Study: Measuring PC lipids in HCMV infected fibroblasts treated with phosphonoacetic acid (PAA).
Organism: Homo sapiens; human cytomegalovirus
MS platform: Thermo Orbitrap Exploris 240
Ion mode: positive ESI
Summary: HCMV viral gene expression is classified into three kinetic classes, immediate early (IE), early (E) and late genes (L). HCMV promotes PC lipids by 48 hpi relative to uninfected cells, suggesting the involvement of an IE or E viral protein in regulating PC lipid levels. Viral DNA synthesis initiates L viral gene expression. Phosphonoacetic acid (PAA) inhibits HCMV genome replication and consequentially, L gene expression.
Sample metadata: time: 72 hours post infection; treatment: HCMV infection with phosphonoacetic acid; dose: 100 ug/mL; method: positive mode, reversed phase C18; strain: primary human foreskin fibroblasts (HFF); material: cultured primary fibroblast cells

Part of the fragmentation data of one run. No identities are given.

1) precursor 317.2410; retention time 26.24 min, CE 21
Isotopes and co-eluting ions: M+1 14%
55.8915,19.5 102.1278,100.0 143.9236,20.3 159.1991,22.9

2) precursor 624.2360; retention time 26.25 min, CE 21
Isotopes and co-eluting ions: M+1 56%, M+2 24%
70.9462,21.3 111.8855,22.4 164.8080,21.7 214.9599,22.8 239.0945,49.3 241.8371,24.5 275.0698,24.0 295.1040,33.7 406.4493,22.5 624.2346,100.0

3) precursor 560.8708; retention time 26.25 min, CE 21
158.9643,25.9 202.1530,18.7 203.0857,100.0 463.7718,20.1 481.8157,17.4

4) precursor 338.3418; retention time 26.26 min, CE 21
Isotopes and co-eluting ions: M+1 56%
70.0773,12.7 108.9980,14.3 148.8792,13.5 175.1261,13.1 195.0773,13.5 273.7932,14.9 338.3416,100.0

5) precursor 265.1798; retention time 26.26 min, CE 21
118.9363,20.0 143.1241,24.2 189.0111,25.5 194.2445,20.4 265.1786,100.0

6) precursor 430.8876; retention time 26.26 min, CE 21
52.9899,18.7 55.9688,17.2 61.0902,23.0 92.0713,21.2 98.9841,27.5 107.0855,20.0 152.0635,20.7 158.9642,70.8 203.0850,100.0 238.0725,17.3

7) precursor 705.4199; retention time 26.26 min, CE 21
140.9255,15.7 203.0857,100.0 236.1889,16.3 360.8346,16.8 558.4773,18.0 649.3315,17.8

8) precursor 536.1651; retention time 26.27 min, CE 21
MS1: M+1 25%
111.8524,53.7 260.7852,55.0 281.0512,64.5 299.0616,76.6 324.3792,44.5 324.6610,52.1 536.1676,100.0

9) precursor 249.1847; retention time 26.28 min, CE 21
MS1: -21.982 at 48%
94.1174,14.1 164.0246,17.0 203.0850,100.0 249.1835,96.0

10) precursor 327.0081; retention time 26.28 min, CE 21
51.3713,17.1 52.7986,18.4 65.2166,17.2 65.7372,17.4 73.5540,19.5 75.2541,20.4 81.2673,19.1 88.6764,17.4 89.7036,18.9 203.0854,100.0

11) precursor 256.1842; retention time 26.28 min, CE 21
55.9451,1.3 116.8697,1.2 136.8549,1.2 194.0091,11.1 203.0851,6.2 256.1842,100.0

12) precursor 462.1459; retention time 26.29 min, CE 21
61.0890,58.4 65.9292,59.5 144.9019,52.5 195.8699,65.4 199.9618,57.4 202.0898,100.0 296.8309,68.4 324.3058,56.6 381.3698,61.2 383.8535,53.9
